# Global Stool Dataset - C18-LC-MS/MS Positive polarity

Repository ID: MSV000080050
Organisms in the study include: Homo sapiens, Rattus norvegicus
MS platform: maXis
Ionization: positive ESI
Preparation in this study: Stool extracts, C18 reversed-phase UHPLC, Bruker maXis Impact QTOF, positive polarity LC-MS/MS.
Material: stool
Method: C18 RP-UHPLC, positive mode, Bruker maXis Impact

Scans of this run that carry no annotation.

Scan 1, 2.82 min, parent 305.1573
112.988 88
113.062 94
115.083 96
117.075 94
121.065 141
123.092 74
137.062 90
141.937 88
142.048 76
153.066 108
157.107 88
158.929 77
159.122 91
161.101 118
167.079 101
173.052 77
174.105 90
183.036 82
186.974 79
202.089 114
204.934 105
207.956 102
210.044 85
220.909 90
221.102 87
231.951 76
250.114 84
253.928 87
256.056 111
262.933 80
272.171 90
275.902 116
290.021 87
303.094 80
303.187 91
305.157 999

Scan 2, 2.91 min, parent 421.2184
84.083 84
122.060 65
130.068 68
152.965 72
159.084 64
168.978 75
170.971 79
173.015 72
178.075 67
183.001 62
183.074 68
187.107 65
199.028 69
215.106 85
218.980 85
225.233 79
227.957 62
229.830 62
240.085 72
244.905 64
256.056 71
297.158 79
297.185 80
305.125 74
313.153 68
313.205 71
318.917 100
328.003 89
338.960 69
353.785 66
357.197 69
376.235 66
401.165 75
403.208 271
404.213 72
421.218 999

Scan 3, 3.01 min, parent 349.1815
100.987 80
112.089 78
114.049 77
120.087 87
133.109 97
133.931 94
136.079 86
139.008 80
143.105 93
143.126 90
150.931 77
155.011 101
158.058 81
158.097 116
167.027 94
173.010 83
181.004 127
182.983 78
195.082 91
203.054 77
204.083 83
205.056 104
206.959 81
209.982 76
218.073 84
221.895 76
229.924 76
246.932 123
250.937 83
255.204 76
265.152 94
265.896 106
275.100 77
292.927 94
347.180 100
349.183 999

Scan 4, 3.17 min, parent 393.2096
87.049 92
101.107 67
125.059 81
140.004 79
168.975 144
172.097 80
181.101 73
183.112 185
184.170 86
185.167 118
186.933 70
190.994 72
195.086 75
210.922 69
212.977 81
216.084 166
216.146 77
232.930 80
247.931 86
249.965 68
253.084 70
275.975 128
276.980 83
297.998 70
309.176 73
313.206 76
316.982 75
321.948 69
327.161 123
337.167 77
350.227 81
393.208 999

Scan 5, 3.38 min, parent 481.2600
120.078 189
130.064 90
135.121 90
151.974 91
160.116 86
164.078 132
164.986 91
172.097 155
173.068 99
175.080 109
181.043 109
187.114 90
200.031 88
210.089 96
237.140 106
248.164 90
249.170 95
254.103 160
269.181 95
269.905 91
282.940 99
288.962 134
295.197 95
300.195 108
314.216 117
321.190 101
333.343 93
348.006 86
348.106 103
353.961 134
360.998 106
392.015 91
405.149 88
424.180 93
479.002 95
481.261 999

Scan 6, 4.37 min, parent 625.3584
393.970 35
468.247 38
475.993 40
477.986 73
540.004 136
541.006 44
558.015 46
622.028 999
623.031 297

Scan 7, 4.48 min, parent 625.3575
393.968 48
455.987 37
475.994 35
477.989 65
540.006 145
541.007 40
558.018 45
622.028 999
623.030 334

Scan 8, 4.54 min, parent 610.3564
108.047 103
141.000 147
168.102 262
171.083 103
173.128 103
180.102 364
183.114 152
201.135 97
254.147 95
267.969 98
289.148 105
301.158 153
308.199 143
323.232 93
324.860 113
331.165 107
357.133 102
358.174 97
377.984 98
380.664 93
386.931 123
396.449 105
407.955 97
411.243 97
412.990 93
417.032 97
427.894 100
439.128 133
439.228 127
464.172 117
467.202 95
467.271 113
492.185 102
513.485 107
565.059 108
610.358 999

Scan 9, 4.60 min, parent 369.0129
81.069 736
113.945 702
119.083 692
120.980 692
145.102 670
149.954 692
184.994 648
193.105 692
222.974 878
229.192 790
229.924 999
238.038 659
239.177 692
247.247 702
247.929 977
251.065 758
253.049 834
266.003 637
281.028 724
290.015 670
291.949 724
297.995 845
309.961 692
320.859 736
323.105 856
323.214 834
331.111 746
331.957 922
339.103 637
355.961 889

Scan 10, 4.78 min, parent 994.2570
131.093 36
226.034 31
243.818 31
274.116 40
295.112 34
356.237 43
373.235 999
373.380 40
374.236 322
375.242 79
440.855 40
453.014 30
454.475 34
491.431 38
502.886 34
518.295 32
568.747 32
602.460 30
605.612 40
617.051 36
622.023 63
636.181 31
638.987 38
643.256 31
643.876 47
644.007 423
644.134 35
645.010 137
669.317 31
679.768 36
710.181 41
757.680 31
781.700 31
793.042 31
850.389 34
921.035 31

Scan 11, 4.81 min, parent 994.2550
239.100 84
373.235 999
374.237 215
485.881 81
495.884 89
497.071 78
532.632 93
547.607 84
550.584 75
572.185 77
575.543 83
587.616 75
590.820 112
597.644 78
599.984 77
607.130 84
615.348 78
622.023 120
623.453 77
632.181 83
644.012 656
646.017 93
650.096 81
657.937 75
688.916 75
710.165 104
712.259 81
724.721 115
741.200 98
752.855 75
770.667 83
842.044 86
864.279 84
879.277 89
920.009 84
953.506 81

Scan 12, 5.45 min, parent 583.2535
97.993 93
98.989 138
147.085 105
186.117 121
206.934 107
209.110 117
213.102 102
230.953 93
251.848 114
254.106 100
271.104 128
279.107 128
295.190 93
297.121 999
298.126 130
315.052 114
331.219 112
347.190 96
350.138 102
375.218 109
388.206 105
388.892 102
389.061 93
392.145 98
393.966 93
400.819 96
411.892 103
412.110 105
413.257 109
445.227 103
493.187 95
494.503 131
534.997 95
558.017 193
568.055 100
583.248 303

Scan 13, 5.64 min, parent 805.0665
79.056 33
149.130 31
161.131 123
165.134 32
201.165 39
207.137 51
355.265 36
357.278 543
358.282 202
359.288 47
413.265 771
414.270 150
415.280 999
416.285 192
417.286 31
431.244 86
433.279 44
449.253 298
450.261 124
451.257 33
465.249 51
686.809 32
787.516 42

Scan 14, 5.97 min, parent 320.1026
109.106 77
134.055 110
134.111 71
136.976 87
143.005 73
146.095 83
156.890 73
158.094 101
159.082 77
160.114 76
166.098 80
176.065 77
176.144 526
179.085 65
181.105 78
182.107 77
183.106 74
185.084 82
186.887 73
188.912 87
197.003 69
200.028 68
204.172 73
204.965 80
215.089 77
223.058 78
237.011 72
252.115 999
253.116 261
254.049 83
254.109 258
255.114 71
265.048 71
275.002 69
286.109 72
295.115 77

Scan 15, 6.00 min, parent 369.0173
85.980 75
95.083 79
110.978 88
121.100 83
123.114 65
141.004 80
144.034 74
147.000 83
147.118 64
153.079 83
159.116 88
163.112 79
171.122 65
182.972 63
185.135 122
197.150 74
199.149 71
213.163 66
227.981 81
239.205 81
246.912 73
255.217 71
268.263 999
269.267 147
281.258 74
286.800 66
293.945 67
313.943 98
318.932 67
321.116 63
325.247 115
331.970 82
333.950 74
354.152 95

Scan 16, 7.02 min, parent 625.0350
331.955 32
393.970 42
475.994 41
477.987 53
540.004 150
541.009 42
558.016 59
622.029 999
623.031 350

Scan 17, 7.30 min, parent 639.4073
111.010 54
140.899 72
158.959 68
182.088 54
183.002 62
190.931 68
201.005 66
211.061 57
236.981 55
238.922 57
246.866 58
257.219 58
261.191 65
262.053 53
288.993 59
297.062 66
304.114 64
312.215 60
316.126 54
325.007 78
335.113 68
363.117 63
383.318 57
394.081 63
421.241 60
437.089 66
442.991 53
451.235 62
453.831 71
457.838 66
460.979 62
558.378 86
600.296 57
600.364 66
602.013 98
639.407 999

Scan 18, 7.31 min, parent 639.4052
121.026 89
138.910 107
163.043 88
163.076 89
186.105 93
187.004 102
196.145 91
228.083 109
238.219 109
243.092 97
244.921 105
247.135 97
254.214 98
273.044 95
292.240 89
297.048 95
298.881 97
315.921 82
318.925 84
320.988 113
335.754 118
359.222 80
362.984 80
381.103 82
432.814 88
432.972 88
444.981 95
445.186 80
461.150 84
472.351 93
512.994 111
522.444 104
536.857 82
556.674 136
605.177 107
639.405 999

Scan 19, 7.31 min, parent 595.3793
80.950 49
149.059 44
151.037 55
170.868 41
171.065 94
184.074 41
198.143 47
234.904 52
241.134 62
247.173 49
262.977 48
269.964 42
297.073 43
313.175 42
317.978 52
319.224 53
342.101 48
346.865 46
355.077 50
362.012 58
367.171 43
370.894 42
396.853 46
398.252 42
423.280 56
444.888 59
454.318 63
459.213 42
497.351 42
509.272 44
512.801 57
533.761 56
541.672 43
570.290 46
592.368 51
595.379 999

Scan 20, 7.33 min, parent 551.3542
111.042 40
125.059 47
153.059 63
155.998 40
164.921 40
171.070 47
172.100 39
177.954 51
181.161 40
183.026 35
184.071 49
186.086 35
187.156 35
247.020 35
247.166 40
255.055 52
269.938 38
271.161 47
287.154 38
292.920 35
302.145 38
306.863 39
309.911 41
312.886 37
351.840 35
364.832 35
380.986 38
391.933 41
426.214 36
433.175 41
435.254 35
439.845 35
453.272 38
483.823 35
513.089 41
551.355 999

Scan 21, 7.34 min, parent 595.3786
142.941 65
148.984 60
161.135 65
238.974 69
247.198 76
249.077 74
259.081 68
271.987 72
281.175 60
282.925 84
294.791 72
294.877 61
297.090 68
299.191 65
301.138 68
317.177 78
357.220 64
363.235 68
372.927 64
388.999 60
401.867 94
402.086 76
412.793 64
421.115 86
455.141 62
478.999 72
495.906 64
508.268 68
511.298 69
517.946 60
518.023 72
554.332 62
555.306 66
571.107 74
592.358 68
595.380 999

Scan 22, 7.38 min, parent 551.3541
117.957 98
184.071 102
207.148 100
223.022 123
226.985 139
257.107 98
266.902 110
266.941 129
270.883 93
291.082 96
297.155 139
313.967 93
315.151 112
319.021 137
321.204 118
331.172 114
338.207 106
359.157 120
393.821 98
413.231 95
418.915 98
425.069 106
437.301 96
447.219 152
449.253 285
450.260 203
458.081 104
465.255 122
466.257 104
467.271 116
485.237 95
512.207 104
520.293 108
524.387 104
535.352 112
551.354 999

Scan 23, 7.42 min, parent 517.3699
93.077 94
128.960 105
144.961 71
144.992 86
151.112 50
162.052 64
164.920 56
171.856 50
176.992 62
188.985 59
194.081 52
209.081 71
238.870 92
241.109 65
255.954 56
260.988 84
290.109 59
313.220 61
313.998 49
331.169 55
334.201 49
336.935 52
346.276 52
348.785 56
350.138 61
357.235 59
360.870 57
364.919 49
383.224 51
415.232 58
423.186 56
449.250 58
451.217 57
472.269 61
499.979 70
517.369 999

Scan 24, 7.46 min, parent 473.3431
109.100 92
133.984 83
138.987 90
162.024 148
167.107 96
170.852 87
173.134 172
174.135 170
175.033 98
185.132 143
194.117 90
205.002 87
219.020 85
243.144 94
252.123 105
255.211 114
260.100 105
286.171 92
327.237 119
340.171 141
343.942 85
357.231 87
362.235 101
393.109 257
393.194 112
395.108 105
397.116 85
398.197 126
411.106 112
411.204 89
416.211 89
434.218 114
435.213 87
439.299 87
463.141 90
473.345 999

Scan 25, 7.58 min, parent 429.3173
97.064 58
102.097 92
109.108 83
123.115 46
125.061 58
133.100 46
145.102 46
158.013 44
164.924 46
165.092 72
173.102 53
173.919 78
187.023 48
190.920 49
210.954 54
213.158 50
234.155 46
234.932 58
262.037 50
269.184 47
293.234 64
296.254 61
311.292 185
312.183 72
312.298 54
317.885 45
325.201 55
330.164 51
335.255 49
355.219 55
371.170 46
375.311 52
385.030 47
389.258 54
393.245 49
429.317 999

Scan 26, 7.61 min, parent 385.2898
97.995 88
105.033 99
130.087 93
139.111 96
140.982 61
156.950 66
162.009 69
162.995 88
169.100 100
185.032 54
186.110 69
189.048 79
204.871 57
206.074 97
209.010 64
212.088 59
217.068 55
224.092 64
247.038 57
251.183 59
251.924 55
256.008 78
260.090 71
268.708 81
273.882 59
282.881 75
298.249 57
304.191 58
305.201 72
322.953 59
324.321 69
325.327 69
342.127 79
344.045 59
383.279 55
385.292 999

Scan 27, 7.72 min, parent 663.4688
103.986 75
147.121 50
156.948 47
191.066 57
220.066 45
246.991 51
258.927 66
271.066 47
283.838 44
292.895 69
298.929 52
300.940 57
302.148 55
305.937 78
322.143 67
326.913 57
327.931 57
333.169 45
344.816 47
355.212 57
359.221 58
378.120 47
398.970 53
402.999 52
437.201 56
449.981 45
457.332 48
461.278 60
462.936 52
481.251 48
503.225 64
532.990 45
605.020 46
607.399 61
661.000 52
663.463 999

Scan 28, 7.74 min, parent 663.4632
107.965 79
157.010 81
193.951 86
216.152 97
221.138 107
255.026 172
256.830 84
271.171 98
277.931 95
287.201 81
298.919 86
301.133 81
302.819 79
310.951 145
311.007 97
322.000 90
323.053 109
337.089 86
339.114 93
360.160 81
367.132 84
392.886 84
418.825 88
421.316 86
426.912 82
434.039 81
467.202 111
470.042 90
487.157 98
525.316 88
548.039 115
568.069 97
579.231 81
609.716 113
661.107 98
663.466 999

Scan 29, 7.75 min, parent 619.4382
125.990 53
204.975 56
206.969 51
245.936 56
269.938 66
274.934 40
287.949 54
289.944 108
290.928 42
291.935 39
311.947 50
329.959 39
331.954 144
333.949 38
351.955 89
352.023 34
353.957 78
371.968 37
373.962 63
391.973 37
393.969 327
395.966 70
411.978 49
413.977 151
415.973 199
455.987 206
457.984 74
475.992 234
477.990 428
478.989 77
495.997 41
540.006 999
541.007 82
558.017 331
559.017 53
619.436 358

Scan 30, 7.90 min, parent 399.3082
85.942 96
95.088 71
100.979 98
115.963 96
116.971 137
125.993 58
126.958 89
137.132 58
151.986 82
176.115 67
176.157 70
212.917 78
233.155 103
243.941 141
244.004 58
255.185 72
264.013 64
268.128 58
271.928 61
274.926 102
291.313 67
296.932 78
301.213 65
311.300 57
311.946 64
319.216 61
331.017 60
334.935 57
341.218 69
341.351 75
368.948 57
374.237 67
376.139 65
379.323 107
384.326 68
399.308 999

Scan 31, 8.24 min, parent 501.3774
157.035 83
162.044 45
164.914 41
172.091 43
194.073 38
197.098 51
215.153 50
217.091 55
224.045 45
232.906 40
238.053 45
248.904 66
254.909 42
257.088 40
259.126 49
268.112 54
271.266 46
274.880 41
274.985 48
305.263 45
306.163 54
309.988 73
312.113 53
333.089 38
339.217 39
339.905 43
373.856 45
385.282 78
390.097 40
401.130 46
439.145 41
445.803 64
468.328 45
469.310 45
499.272 40
501.373 999

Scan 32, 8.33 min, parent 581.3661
107.963 74
108.054 136
128.153 84
146.993 81
162.904 112
162.997 84
164.930 126
172.094 117
198.902 84
214.041 86
227.039 89
249.089 97
252.957 79
254.097 86
262.887 78
269.005 84
273.169 87
287.245 76
294.215 84
327.230 74
347.194 74
359.218 91
365.006 115
376.108 76
405.258 78
427.779 92
463.299 83
466.863 78
477.190 81
481.421 81
495.238 79
495.284 92
501.950 97
549.726 78
578.642 79
581.366 999

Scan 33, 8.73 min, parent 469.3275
110.088 178
155.107 100
162.911 84
165.085 121
172.051 96
173.054 86
180.071 82
181.054 143
181.973 90
185.141 100
187.038 113
188.041 106
189.103 96
202.112 82
214.105 117
217.097 106
221.021 149
222.882 82
227.112 121
254.125 90
257.094 119
270.952 125
278.286 102
287.188 82
303.068 82
319.263 467
320.258 182
344.248 88
351.255 90
399.790 96
401.030 86
423.816 88
435.233 115
449.226 86
467.262 94
469.326 999

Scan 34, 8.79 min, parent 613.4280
131.073 79
139.074 81
163.913 133
164.927 74
179.144 77
185.891 74
187.110 103
188.027 94
191.027 99
193.005 76
202.092 90
219.097 92
221.173 81
226.112 94
230.099 81
247.173 77
252.016 76
254.106 117
263.200 92
300.826 76
311.277 85
314.767 106
334.171 86
348.796 83
371.289 77
413.261 119
441.352 76
441.974 122
468.006 113
495.291 81
529.224 83
549.768 77
558.033 104
599.259 103
611.411 81
613.426 999

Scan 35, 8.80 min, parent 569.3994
80.951 46
86.096 48
109.100 51
113.077 53
123.084 51
147.051 53
155.110 52
161.077 44
177.119 51
182.894 46
184.893 55
185.891 47
190.909 44
211.148 54
213.163 55
233.091 67
243.945 56
265.142 49
267.936 50
281.105 53
287.147 52
297.079 67
308.974 49
311.313 57
327.208 47
353.080 70
389.179 51
391.355 44
401.130 51
427.142 48
467.198 48
474.675 50
483.377 45
534.244 55
563.289 48
569.401 999

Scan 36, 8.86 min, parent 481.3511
138.102 95
148.046 74
153.101 93
164.930 86
184.885 93
186.890 90
190.873 97
198.068 88
199.093 90
199.964 86
202.873 120
218.938 77
240.884 77
244.843 88
247.132 111
250.928 81
268.888 97
269.909 97
298.919 83
302.847 75
311.281 79
356.761 88
358.807 79
362.182 119
363.125 75
371.795 99
386.137 117
407.823 81
425.188 97
436.267 81
445.795 81
446.773 90
453.840 81
463.822 88
479.326 77
481.349 999

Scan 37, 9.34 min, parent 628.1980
81.075 120
87.045 101
149.046 129
167.057 105
206.062 103
207.034 111
223.064 706
224.064 248
225.044 618
239.097 144
266.999 270
268.002 119
268.985 166
281.050 116
285.009 509
286.010 186
297.081 157
298.082 115
299.062 297
300.064 211
301.056 86
303.016 109
331.102 160
341.013 179
342.019 132
355.070 999
356.069 569
357.067 311
358.070 119
359.027 269
371.100 349
372.021 92
429.089 97
430.093 103
431.084 128
625.047 125

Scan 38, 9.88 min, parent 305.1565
113.058 106
153.098 83
162.914 86
180.880 80
183.066 80
184.028 70
186.898 60
191.109 59
195.102 67
200.130 94
204.067 70
204.103 59
206.134 106
212.241 50
213.143 102
216.032 81
218.153 62
223.072 55
223.851 60
225.132 72
226.105 132
231.005 93
232.151 67
235.059 67
246.167 57
246.226 72
249.111 80
258.054 86
263.997 57
267.897 62
269.987 60
286.212 86
286.255 68
303.140 107
303.189 59
305.156 999

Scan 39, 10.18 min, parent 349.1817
101.069 120
161.094 114
166.093 100
166.986 98
170.093 110
172.101 122
174.068 116
180.036 72
181.088 86
184.886 60
190.110 76
199.059 92
204.950 72
217.102 90
224.082 74
246.013 76
249.138 80
260.118 64
265.101 76
265.179 56
268.095 66
291.108 100
305.126 78
307.200 80
308.176 76
309.161 84
309.920 96
319.044 100
329.162 82
337.190 70
347.165 52
347.209 100
349.180 999

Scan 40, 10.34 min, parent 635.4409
129.052 54
162.905 49
197.116 48
208.893 49
213.141 43
223.038 48
229.062 41
247.202 49
250.253 35
251.122 36
252.118 59
254.048 42
254.089 35
255.107 47
261.067 41
261.215 46
281.030 37
282.836 41
283.036 55
296.906 44
302.049 47
305.254 47
311.124 39
340.343 38
366.117 35
393.151 49
410.221 59
443.280 37
509.303 43
512.991 43
573.495 38
621.613 66
633.391 36
633.476 51
633.577 58
635.442 999
